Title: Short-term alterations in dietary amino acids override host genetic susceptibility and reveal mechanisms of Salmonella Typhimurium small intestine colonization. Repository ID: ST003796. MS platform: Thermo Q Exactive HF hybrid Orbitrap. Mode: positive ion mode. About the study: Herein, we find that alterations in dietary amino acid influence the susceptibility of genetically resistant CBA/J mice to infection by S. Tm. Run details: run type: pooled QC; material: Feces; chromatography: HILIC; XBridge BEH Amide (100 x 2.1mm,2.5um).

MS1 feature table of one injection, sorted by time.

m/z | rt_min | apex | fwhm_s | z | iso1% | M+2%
430.3165 | 1.85 | 1.4e6 | 4 | 1 | 26 | -
516.1951 | 1.85 | 1.3e6 | 4 | - | - | -
711.4216 | 1.85 | 9.9e5 | 4 | 1 | 50 | 24
123.0552 | 1.85 | 7.8e5 | 1 | - | - | -
643.2798 | 1.85 | 7.2e5 | 4 | 1 | 41 | 10
228.0912 | 1.85 | 5.3e5 | 4 | - | - | -
269.0898 | 1.85 | 1.9e6 | 5 | 1 | 10 | -
155.1543 | 1.85 | 8.6e5 | 4 | 1 | 11 | -
297.1445 | 1.85 | 7.0e5 | 4 | 1 | 18 | -
292.1658 | 1.86 | 1.1e6 | 6 | 1 | 13 | 6
514.1847 | 1.86 | 4.2e5 | 4 | - | - | -
291.1454 | 1.86 | 1.6e6 | 5 | 1 | 12 | 5
548.3253 | 1.86 | 9.1e5 | 7 | 1 | 35 | -
428.3007 | 1.86 | 8.6e5 | 4 | 1 | 29 | -
642.4206 | 1.86 | 7.6e5 | 6 | 1 | 38 | -
744.3887 | 1.87 | 4.6e5 | 3 | 1 | 38 | -
641.3864 | 1.88 | 3.8e5 | 5 | 1 | 39 | -
300.2017 | 1.89 | 2.5e6 | 7 | - | - | -
481.2809 | 1.90 | 3.8e5 | 15 | - | - | -
388.2539 | 1.91 | 9.9e5 | 8 | 1 | 19 | -
256.1754 | 1.92 | 2.2e6 | 8 | - | - | -
614.4262 | 1.92 | 1.6e6 | 7 | - | - | -
344.2278 | 1.92 | 1.3e6 | 8 | 1 | 16 | -
480.2778 | 1.92 | 1.3e6 | 15 | - | - | -
283.1750 | 1.92 | 9.1e5 | 8 | - | - | -
432.2803 | 1.92 | 7.3e5 | 8 | - | - | -
212.1493 | 1.93 | 1.0e6 | 7 | 1 | 9 | -
476.3064 | 1.93 | 5.6e5 | 9 | 1 | 21 | -
480.3304 | 1.94 | 4.1e5 | 6 | - | - | -
329.1705 | 1.94 | 1.0e6 | 4 | 1 | 19 | -
615.4296 | 1.94 | 6.1e5 | 7 | 1 | 24 | -
124.0586 | 1.95 | 1.9e6 | 3 | 1 | 5 | -
493.2630 | 1.96 | 6.5e5 | 5 | 1 | 25 | -
362.1741 | 1.97 | 6.7e5 | 6 | 1 | 16 | -
468.3319 | 1.97 | 4.9e5 | 12 | - | - | -
628.4053 | 1.97 | 4.8e5 | 10 | 1 | 36 | -
594.3367 | 1.97 | 4.6e5 | 22 | - | - | -
239.1391 | 1.98 | 5.3e5 | 5 | 1 | 19 | -
92.0372 | 1.98 | 6.3e5 | 2 | - | - | -
343.2954 | 1.98 | 4.4e5 | 7 | 1 | 18 | -
168.1231 | 1.99 | 9.0e5 | 7 | - | - | -
551.3441 | 2.00 | 1.6e6 | 14 | - | - | -
593.3334 | 2.00 | 1.2e6 | 22 | - | - | -
298.0968 | 2.00 | 4.2e5 | 9 | - | - | -
575.3359 | 2.00 | 3.7e5 | 10 | 1 | 38 | -
151.0966 | 2.00 | 2.5e6 | 7 | 1 | 8 | -
456.1684 | 2.01 | 7.2e5 | 7 | 1 | 27 | -
400.2688 | 2.01 | 5.6e5 | 9 | - | - | -
550.3864 | 2.02 | 1.6e6 | 14 | 1 | 33 | -
568.3396 | 2.02 | 1.2e6 | 12 | 1 | 34 | -
591.3177 | 2.02 | 9.2e5 | 12 | 1 | 37 | -
248.1031 | 2.02 | 3.9e5 | 8 | - | - | -
79.0215 | 2.03 | 1.9e6 | 2 | - | - | -
782.5690 | 2.04 | 5.4e5 | 11 | - | - | -
121.0395 | 2.04 | 4.0e5 | 2 | - | - | -
529.2944 | 2.05 | 8.4e5 | 12 | - | - | -
545.3426 | 2.05 | 6.2e5 | 13 | - | - | -
548.3712 | 2.06 | 1.1e6 | 13 | 1 | 30 | -
623.2822 | 2.06 | 7.2e5 | 8 | 1 | 42 | -
279.1338 | 2.07 | 6.1e5 | 6 | 1 | 19 | -
520.2704 | 2.08 | 4.6e5 | 18 | - | - | -
535.3125 | 2.08 | 6.0e5 | 12 | - | - | -
139.0502 | 2.08 | 6.0e5 | 5 | - | - | -
485.2878 | 2.08 | 4.6e5 | 12 | - | - | -
297.1445 | 2.08 | 1.4e6 | 6 | 1 | 19 | -
648.3738 | 2.08 | 5.8e5 | 10 | 1 | 40 | -
289.1393 | 2.08 | 5.2e5 | 6 | 1 | 18 | 10
544.3394 | 2.09 | 2.0e6 | 14 | - | - | -
546.3547 | 2.09 | 9.3e5 | 15 | 1 | 33 | -
121.0396 | 2.09 | 6.3e5 | 5 | - | - | -
527.3797 | 2.09 | 4.0e5 | 12 | - | - | -
534.3093 | 2.09 | 2.1e6 | 12 | - | - | -
516.2986 | 2.10 | 1.3e6 | 11 | - | - | -
166.0863 | 2.10 | 4.8e5 | 6 | - | - | -
342.2022 | 2.10 | 1.1e6 | 9 | 1 | 21 | -
192.0689 | 2.10 | 7.6e5 | 4 | 1 | 11 | -
552.4025 | 2.10 | 6.4e5 | 7 | 1 | 35 | -
144.0656 | 2.10 | 4.4e5 | 5 | - | - | -
542.3234 | 2.11 | 5.2e5 | 14 | 1 | 28 | -
418.3308 | 2.11 | 4.2e5 | 10 | - | - | -
438.2386 | 2.11 | 4.1e5 | 30 | - | - | -
536.3255 | 2.12 | 9.2e5 | 14 | - | - | -
184.0734 | 2.12 | 5.9e5 | 14 | - | - | -
513.2994 | 2.12 | 2.7e6 | 12 | 1 | 28 | -
700.3373 | 2.12 | 4.0e5 | 12 | - | - | -
317.1342 | 2.13 | 6.7e5 | 7 | - | - | -
116.0704 | 2.13 | 5.7e5 | 9 | - | - | -
538.3867 | 2.13 | 8.5e5 | 10 | 1 | 33 | -
147.0440 | 2.14 | 1.9e6 | 2 | - | - | -
413.1739 | 2.14 | 5.4e5 | 7 | - | - | -
758.5690 | 2.14 | 1.3e6 | 14 | - | - | -
526.3771 | 2.16 | 2.4e6 | 13 | - | - | -
147.0441 | 2.16 | 2.1e6 | 3 | 1 | 14 | -
222.0761 | 2.16 | 1.2e6 | 5 | 1 | 14 | -
703.5748 | 2.16 | 7.7e5 | 10 | 1 | 59 | -
122.0964 | 2.16 | 4.9e5 | 9 | - | - | -
759.5724 | 2.18 | 7.2e5 | 13 | - | - | -
538.4225 | 2.19 | 4.0e5 | 6 | - | - | -
402.2850 | 2.19 | 1.4e6 | 8 | 1 | 24 | -
633.3564 | 2.20 | 4.2e5 | 7 | - | - | -
511.3590 | 2.20 | 9.3e5 | 13 | - | - | -
124.0822 | 2.20 | 5.4e5 | 12 | - | - | -
102.1278 | 2.21 | 8.9e5 | 6 | - | - | -
508.3402 | 2.21 | 6.0e5 | 12 | - | - | -
784.5842 | 2.21 | 4.4e5 | 11 | 1 | 47 | -
514.2644 | 2.21 | 5.8e5 | 8 | - | - | -
116.0704 | 2.21 | 5.4e5 | 2 | - | - | -
510.3892 | 2.22 | 5.9e5 | 8 | 1 | 37 | -
494.3242 | 2.22 | 1.4e6 | 12 | - | - | -
74.0964 | 2.23 | 2.9e6 | 7 | - | - | -
482.3594 | 2.23 | 5.9e5 | 11 | - | - | -
417.1180 | 2.23 | 5.4e5 | 12 | - | - | -
127.0502 | 2.23 | 9.4e5 | 8 | - | - | -
500.3584 | 2.23 | 4.8e5 | 11 | - | - | -
102.1278 | 2.24 | 9.7e5 | 7 | - | - | -
496.2962 | 2.24 | 5.5e5 | 6 | 1 | 28 | -
495.3277 | 2.24 | 4.1e5 | 10 | - | - | -
533.3138 | 2.24 | 7.8e5 | 1 | - | - | -
522.2861 | 2.25 | 8.3e5 | 24 | - | - | -
587.3725 | 2.25 | 5.6e5 | 12 | 1 | 41 | -
392.2544 | 2.25 | 5.3e5 | 10 | 1 | 34 | -
216.1020 | 2.26 | 6.2e5 | 7 | - | - | -
556.2575 | 2.29 | 1.0e6 | 9 | - | - | -
522.3367 | 2.29 | 4.1e5 | 3 | 1 | 27 | -
331.2048 | 2.30 | 1.6e6 | 13 | - | - | -
519.3341 | 2.31 | 2.6e6 | 5 | - | - | -
139.0502 | 2.31 | 1.7e6 | 1 | - | - | -
338.1709 | 2.31 | 6.6e5 | 5 | 1 | 21 | -
516.2806 | 2.31 | 4.4e5 | 12 | - | - | -
981.6211 | 2.31 | 3.9e5 | 9 | - | - | -
226.1801 | 2.32 | 3.9e5 | 42 | - | - | -
468.3085 | 2.32 | 7.2e5 | 14 | - | - | -
1000.6037 | 2.34 | 2.9e6 | 14 | - | - | -
561.3377 | 2.34 | 7.1e5 | 9 | 1 | 31 | -
517.3668 | 2.34 | 4.1e5 | 12 | - | - | -
478.2927 | 2.34 | 5.6e5 | 13 | - | - | -
410.1809 | 2.35 | 1.2e6 | 11 | - | - | -
517.2940 | 2.35 | 4.7e5 | 12 | - | - | -
519.3343 | 2.35 | 3.0e6 | 5 | - | - | -
533.3134 | 2.36 | 2.3e6 | 6 | - | - | -
328.1865 | 2.36 | 8.0e5 | 10 | - | - | -
517.2848 | 2.36 | 7.0e5 | 16 | 1 | 26 | -
483.3271 | 2.36 | 1.9e6 | 13 | - | - | -
1001.6040 | 2.36 | 1.3e6 | 15 | 1 | 41 | -
121.0395 | 2.36 | 7.9e5 | 2 | - | - | -
301.1182 | 2.36 | 6.1e5 | 7 | 1 | 28 | -
205.0642 | 2.37 | 4.5e5 | 14 | - | - | -
995.5677 | 2.37 | 1.4e6 | 13 | 1 | 57 | -
484.3295 | 2.37 | 3.8e5 | 11 | - | - | -
121.0395 | 2.38 | 1.1e6 | 1 | - | - | -
652.3261 | 2.38 | 5.0e5 | 6 | 1 | 51 | -
639.3497 | 2.38 | 4.4e5 | 7 | - | - | -
462.2675 | 2.38 | 4.1e5 | 16 | - | - | -
480.3084 | 2.39 | 7.7e5 | 15 | - | - | -
1031.6093 | 2.39 | 4.7e5 | 14 | - | - | -
1016.6305 | 2.39 | 4.4e5 | 9 | - | - | -
531.3574 | 2.39 | 4.0e5 | 7 | - | - | -
519.1137 | 2.39 | 3.8e5 | 11 | 1 | 35 | -
74.0964 | 2.40 | 2.2e6 | 2 | - | - | -
581.3547 | 2.40 | 1.1e6 | 15 | - | - | -
121.0396 | 2.40 | 1.1e6 | 4 | - | - | -
489.3095 | 2.40 | 7.9e5 | 14 | - | - | -
650.3897 | 2.40 | 7.2e5 | 13 | 1 | 37 | -
478.2622 | 2.40 | 5.6e5 | 18 | - | - | -
129.3299 | 2.40 | 4.9e5 | 18 | - | - | -
638.3466 | 2.40 | 1.2e6 | 6 | - | - | -
621.2653 | 2.40 | 8.4e5 | 6 | - | - | -
468.3449 | 2.40 | 6.6e5 | 7 | - | - | -
340.1866 | 2.40 | 6.1e5 | 9 | - | - | -
139.0441 | 2.40 | 4.3e5 | 5 | - | - | -
93.0450 | 2.40 | 4.2e5 | 6 | - | - | -
520.3320 | 2.42 | 9.6e5 | 6 | - | - | -
484.2887 | 2.42 | 5.3e5 | 21 | - | - | -
126.0219 | 2.42 | 4.2e5 | 17 | - | - | -
346.1971 | 2.43 | 3.9e5 | 6 | - | - | -
369.1655 | 2.44 | 2.3e6 | 7 | 1 | 23 | -
1030.6067 | 2.44 | 7.0e5 | 14 | - | - | -
1013.5794 | 2.44 | 1.9e6 | 16 | 1 | 65 | 29
454.2927 | 2.44 | 1.3e6 | 14 | 1 | 26 | -
499.3201 | 2.44 | 4.2e5 | 23 | - | - | -
339.1550 | 2.45 | 6.1e5 | 6 | 1 | 24 | -
132.8246 | 2.45 | 4.0e5 | 19 | - | - | -
573.3567 | 2.46 | 5.2e5 | 18 | - | - | -
575.3725 | 2.46 | 5.0e5 | 17 | - | - | -
420.1797 | 2.46 | 3.8e5 | 5 | 1 | 25 | -
151.0754 | 2.46 | 7.0e5 | 10 | 1 | 16 | -
218.0958 | 2.47 | 5.1e5 | 9 | - | - | -
92.0372 | 2.48 | 8.3e5 | 31 | - | - | -
556.3306 | 2.48 | 8.0e5 | 15 | - | - | -
457.3382 | 2.48 | 6.6e5 | 14 | - | - | -
358.2698 | 2.49 | 1.0e6 | 12 | - | - | -
160.1081 | 2.49 | 6.4e5 | 10 | - | - | -
184.1081 | 2.50 | 5.7e5 | 8 | - | - | -
243.1339 | 2.51 | 2.1e6 | 8 | 1 | 12 | -
450.2670 | 2.53 | 5.9e5 | 14 | - | - | -
760.5847 | 2.53 | 5.0e5 | 13 | - | - | -
457.2114 | 2.53 | 3.8e5 | 11 | - | - | -
150.0914 | 2.53 | 5.9e5 | 8 | - | - | -
74.0964 | 2.55 | 2.8e6 | 9 | - | - | -
519.3350 | 2.57 | 1.0e6 | 3 | - | - | -
504.3182 | 2.57 | 1.6e6 | 14 | - | - | -
144.1019 | 2.57 | 5.0e5 | 8 | - | - | -
560.3401 | 2.57 | 4.7e5 | 9 | - | - | -
116.1069 | 2.57 | 4.5e5 | 8 | - | - | -
74.0964 | 2.59 | 3.0e6 | 3 | - | - | -
486.2876 | 2.61 | 5.2e5 | 20 | 1 | 34 | -
546.3210 | 2.61 | 4.4e5 | 6 | - | - | -
761.3022 | 2.61 | 7.2e5 | 14 | 1 | 46 | -
925.5198 | 2.61 | 6.8e5 | 8 | 1 | 53 | 16
566.3356 | 2.61 | 5.7e5 | 17 | - | - | -
559.3416 | 2.62 | 7.3e5 | 20 | - | - | -
92.0372 | 2.62 | 7.3e5 | 13 | - | - | -
176.1282 | 2.62 | 5.3e5 | 9 | - | - | -
124.0393 | 2.63 | 5.8e5 | 5 | 1 | 11 | -
555.3099 | 2.63 | 5.4e5 | 11 | - | - | -
374.2537 | 2.63 | 5.2e5 | 11 | - | - | -
461.1079 | 2.63 | 4.2e5 | 10 | - | - | -
100.1122 | 2.65 | 5.4e5 | 10 | 1 | 8 | -
346.2224 | 2.66 | 6.3e5 | 8 | 1 | 17 | -
116.0705 | 2.70 | 5.0e5 | 8 | - | - | -
261.1445 | 2.70 | 1.2e6 | 6 | 1 | 12 | -
245.0955 | 2.70 | 1.1e6 | 9 | - | - | -
296.1605 | 2.71 | 4.5e5 | 6 | 1 | 20 | -
466.3163 | 2.72 | 1.5e6 | 8 | 1 | 33 | 5
483.3432 | 2.72 | 7.9e5 | 8 | 1 | 40 | -
786.6006 | 2.72 | 5.7e5 | 29 | 1 | 57 | 18
491.1886 | 2.72 | 4.9e5 | 8 | 1 | 39 | -
443.3230 | 2.72 | 4.0e5 | 15 | 1 | 32 | -
162.0761 | 2.72 | 3.8e5 | 19 | 1 | 11 | -
536.2652 | 2.73 | 9.1e5 | 11 | 1 | 31 | -
378.2387 | 2.73 | 6.4e5 | 10 | 1 | 24 | -
180.1019 | 2.73 | 8.7e5 | 9 | - | - | -
246.1700 | 2.75 | 1.8e6 | 9 | 1 | 11 | -
488.2394 | 2.75 | 6.8e5 | 9 | 1 | 14 | -
553.2941 | 2.76 | 8.0e5 | 10 | 1 | 36 | -
97.0762 | 2.77 | 5.7e5 | 5 | - | - | -
440.2490 | 2.77 | 3.8e5 | 13 | - | - | -
195.0765 | 2.77 | 3.8e5 | 9 | 1 | 12 | -
212.1030 | 2.78 | 6.1e5 | 8 | - | - | -
128.0818 | 2.79 | 4.7e5 | 9 | - | - | -
344.2067 | 2.81 | 9.7e5 | 8 | - | - | -
376.2242 | 2.81 | 5.5e5 | 22 | - | - | -
253.1059 | 2.81 | 5.3e5 | 9 | - | - | -
97.0762 | 2.82 | 8.1e5 | 6 | - | - | -
102.1278 | 2.82 | 4.9e5 | 13 | - | - | -
406.2072 | 2.84 | 7.1e5 | 9 | - | - | -
247.1442 | 2.84 | 4.7e5 | 9 | - | - | -
118.0861 | 2.85 | 4.1e5 | 32 | - | - | -
429.2344 | 2.86 | 5.0e5 | 7 | - | - | -
263.1026 | 2.88 | 8.6e5 | 6 | 1 | 16 | -
468.2498 | 2.88 | 7.7e5 | 17 | - | - | -
425.2389 | 2.88 | 4.5e5 | 9 | - | - | -
582.3282 | 2.89 | 9.6e5 | 8 | 1 | 42 | 10
541.3015 | 2.89 | 4.5e5 | 10 | 1 | 38 | -
666.3852 | 2.89 | 3.9e5 | 16 | - | - | -
518.3031 | 2.90 | 1.2e6 | 3 | - | - | -
344.2542 | 2.91 | 2.0e6 | 18 | 1 | 20 | -
504.2069 | 2.91 | 3.9e5 | 7 | - | - | -
302.1961 | 2.91 | 1.3e6 | 7 | - | - | -
528.3752 | 2.91 | 1.1e6 | 11 | 1 | 31 | -
533.2509 | 2.93 | 3.8e5 | 3 | - | - | -
74.0964 | 2.94 | 2.5e6 | 9 | - | - | -
126.0219 | 2.95 | 1.3e6 | 4 | - | - | -
518.3028 | 2.96 | 2.4e6 | 4 | - | - | -
441.3074 | 2.96 | 6.6e5 | 10 | 1 | 28 | -
433.1339 | 2.96 | 5.2e5 | 8 | - | - | -
533.2635 | 2.98 | 8.2e5 | 6 | - | - | -
530.2195 | 2.98 | 4.4e5 | 3 | - | - | -
83.0608 | 2.98 | 6.1e5 | 10 | - | - | -
417.2342 | 2.98 | 4.6e5 | 7 | - | - | -
151.0614 | 2.99 | 5.0e5 | 9 | - | - | -
503.1186 | 2.99 | 3.9e5 | 8 | - | - | -
126.0219 | 3.00 | 1.6e6 | 6 | - | - | -
534.3766 | 3.00 | 6.7e5 | 8 | - | - | -
135.0916 | 3.01 | 4.2e5 | 13 | - | - | -
533.4145 | 3.01 | 3.8e5 | 3 | - | - | -
291.0975 | 3.01 | 5.8e5 | 4 | - | - | -
480.3182 | 3.01 | 4.1e5 | 22 | - | - | -
133.3317 | 3.02 | 1.3e6 | 19 | - | - | -
119.0854 | 3.02 | 4.8e5 | 13 | - | - | -
437.1632 | 3.02 | 4.1e5 | 9 | - | - | -
533.2500 | 3.03 | 4.8e5 | 4 | - | - | -
533.2774 | 3.03 | 2.6e6 | 18 | - | - | -
530.2198 | 3.03 | 7.7e5 | 1 | - | - | -
536.4585 | 3.03 | 7.5e5 | 1 | - | - | -
91.0545 | 3.03 | 5.3e5 | 18 | - | - | -
518.3025 | 3.04 | 2.8e6 | 8 | - | - | -
483.2764 | 3.04 | 6.8e5 | 22 | - | - | -
516.2536 | 3.04 | 4.8e5 | 10 | - | - | -
1047.6043 | 3.04 | 4.4e5 | 12 | - | - | -
145.1011 | 3.04 | 4.3e5 | 11 | - | - | -
303.3349 | 3.04 | 4.0e5 | 3 | - | - | -
137.0457 | 3.06 | 1.3e6 | 1 | - | - | -
74.0963 | 3.06 | 1.4e6 | 1 | - | - | -
536.4689 | 3.06 | 4.2e5 | 1 | - | - | -
533.2874 | 3.07 | 1.9e6 | 8 | - | - | -
436.1601 | 3.07 | 1.8e6 | 10 | - | - | -
500.2849 | 3.07 | 1.2e6 | 12 | - | - | -
439.2417 | 3.07 | 1.0e6 | 20 | - | - | -
429.3070 | 3.07 | 4.1e5 | 20 | - | - | -
133.5824 | 3.07 | 4.0e5 | 19 | - | - | -
1040.1026 | 3.08 | 1.5e6 | 16 | 2 | 124 | -
533.4004 | 3.08 | 6.5e5 | 12 | - | - | -
314.1806 | 3.08 | 4.4e5 | 5 | - | - | -
790.9706 | 3.08 | 4.4e5 | 1 | - | - | -
781.4482 | 3.08 | 3.8e5 | 4 | - | - | -
482.2728 | 3.08 | 1.6e6 | 35 | - | - | -
782.9596 | 3.08 | 1.3e6 | 15 | 2 | 83 | -
283.1071 | 3.08 | 4.5e5 | 9 | - | - | -
559.3422 | 3.09 | 1.0e6 | 19 | - | - | -
1041.6063 | 3.09 | 7.7e5 | 14 | 1 | 26 | -
1029.5744 | 3.09 | 2.7e6 | 16 | - | - | -
533.3627 | 3.09 | 2.2e6 | 9 | - | - | -
358.1429 | 3.09 | 2.0e6 | 13 | - | - | -
318.1811 | 3.09 | 1.6e6 | 10 | - | - | -
114.7300 | 3.09 | 7.5e5 | 16 | - | - | -
1049.1170 | 3.09 | 4.1e5 | 14 | - | - | -
120.0807 | 3.09 | 3.8e5 | 8 | - | - | -
423.1987 | 3.10 | 7.0e5 | 7 | - | - | -
133.5792 | 3.10 | 6.4e5 | 21 | - | - | -
782.4568 | 3.10 | 1.5e6 | 14 | - | - | -
114.6185 | 3.10 | 1.3e6 | 17 | - | - | -
1035.5946 | 3.10 | 1.0e6 | 14 | 1 | 30 | -
159.1168 | 3.10 | 5.2e5 | 16 | - | - | -
303.3341 | 3.10 | 5.1e5 | 4 | - | - | -
1030.5779 | 3.11 | 1.9e6 | 17 | - | - | -
500.2946 | 3.11 | 1.5e6 | 18 | - | - | -
1041.1054 | 3.11 | 1.3e6 | 14 | 1 | 27 | -
1032.0908 | 3.11 | 1.1e6 | 14 | - | - | -
1046.6016 | 3.11 | 5.5e5 | 10 | - | - | -
359.1461 | 3.11 | 4.9e5 | 6 | - | - | -
794.4610 | 3.11 | 4.1e5 | 8 | - | - | -
773.9436 | 3.11 | 1.1e6 | 13 | 1 | 55 | -
105.0698 | 3.11 | 5.4e5 | 16 | - | - | -
516.2536 | 3.12 | 5.9e5 | 9 | - | - | -
791.4724 | 3.12 | 4.8e5 | 7 | - | - | -
518.3023 | 3.12 | 2.9e6 | 5 | - | - | -
74.0964 | 3.13 | 1.4e6 | 4 | - | - | -
530.2150 | 3.13 | 7.9e5 | 5 | 1 | 27 | -
516.3448 | 3.13 | 5.0e5 | 13 | - | - | -
133.3284 | 3.13 | 2.2e6 | 21 | - | - | -
229.1183 | 3.13 | 1.8e6 | 6 | 1 | 13 | -
560.3390 | 3.13 | 7.4e5 | 20 | - | - | -
319.1846 | 3.13 | 4.3e5 | 4 | - | - | -
744.4088 | 3.13 | 3.8e5 | 6 | - | - | -
652.3367 | 3.14 | 1.1e6 | 7 | 1 | 40 | -
501.2875 | 3.14 | 5.7e5 | 18 | - | - | -
158.1540 | 3.14 | 6.3e5 | 6 | - | - | -
1033.0919 | 3.14 | 4.9e5 | 11 | - | - | -
482.2849 | 3.15 | 2.1e6 | 33 | - | - | -
537.3272 | 3.15 | 1.1e6 | 18 | 1 | 17 | -
496.2732 | 3.15 | 1.0e6 | 18 | - | - | -
519.2983 | 3.15 | 9.7e5 | 19 | - | - | -
774.4463 | 3.15 | 8.6e5 | 11 | - | - | -
497.3046 | 3.15 | 1.4e6 | 17 | - | - | -
500.2850 | 3.15 | 1.0e6 | 6 | - | - | -
518.3030 | 3.16 | 2.8e6 | 1 | - | - | -
463.2704 | 3.16 | 1.7e6 | 18 | - | - | -
534.3658 | 3.16 | 5.1e5 | 2 | - | - | -
337.2525 | 3.16 | 5.0e5 | 4 | - | - | -
478.2611 | 3.16 | 4.4e5 | 6 | - | - | -
270.1546 | 3.16 | 4.4e5 | 6 | - | - | -
480.2370 | 3.16 | 4.3e5 | 2 | - | - | -
253.1280 | 3.17 | 4.7e5 | 4 | - | - | -
533.3732 | 3.18 | 2.7e6 | 19 | - | - | -
232.1543 | 3.18 | 2.4e6 | 8 | - | - | -
362.2104 | 3.18 | 5.5e5 | 11 | - | - | -
518.3036 | 3.19 | 2.4e6 | 9 | - | - | -
533.4138 | 3.19 | 4.4e5 | 8 | - | - | -
530.2192 | 3.20 | 6.4e5 | 3 | - | - | -
536.4601 | 3.20 | 6.1e5 | 3 | - | - | -
154.0975 | 3.20 | 9.8e5 | 10 | - | - | -
534.2806 | 3.20 | 5.8e5 | 5 | - | - | -
530.3158 | 3.21 | 5.2e5 | 14 | - | - | -
104.1070 | 3.21 | 5.0e5 | 8 | - | - | -
760.4775 | 3.21 | 8.6e5 | 11 | - | - | -
118.1225 | 3.21 | 6.8e5 | 7 | - | - | -
407.2390 | 3.21 | 4.4e5 | 8 | - | - | -
74.0964 | 3.22 | 2.0e6 | 5 | - | - | -
1027.5587 | 3.22 | 4.3e5 | 21 | - | - | -
415.2915 | 3.22 | 3.8e5 | 15 | - | - | -
114.0661 | 3.22 | 1.5e6 | 1 | - | - | -
139.0503 | 3.22 | 1.0e6 | 7 | - | - | -
92.0372 | 3.23 | 8.3e5 | 23 | - | - | -
548.3443 | 3.23 | 7.2e5 | 20 | - | - | -
514.3605 | 3.25 | 5.4e5 | 11 | 1 | 34 | -
148.0604 | 3.25 | 3.8e5 | 4 | - | - | -
321.1114 | 3.25 | 2.6e6 | 4 | 1 | 14 | -
547.3407 | 3.25 | 2.0e6 | 15 | - | - | -
209.1020 | 3.25 | 6.5e5 | 4 | - | - | -
313.1544 | 3.25 | 5.7e5 | 7 | - | - | -
300.1553 | 3.26 | 7.5e5 | 7 | 1 | 14 | -
458.2017 | 3.27 | 1.3e6 | 7 | 1 | 28 | -
434.1374 | 3.27 | 1.1e6 | 6 | 1 | 25 | -
435.2606 | 3.27 | 4.6e5 | 8 | - | - | -
360.2130 | 3.27 | 3.8e5 | 7 | - | - | -
203.1027 | 3.28 | 4.6e5 | 4 | - | - | -
434.1705 | 3.29 | 6.0e5 | 5 | - | - | -
513.2717 | 3.29 | 5.8e5 | 13 | - | - | -
268.1039 | 3.30 | 2.4e6 | 10 | - | - | -
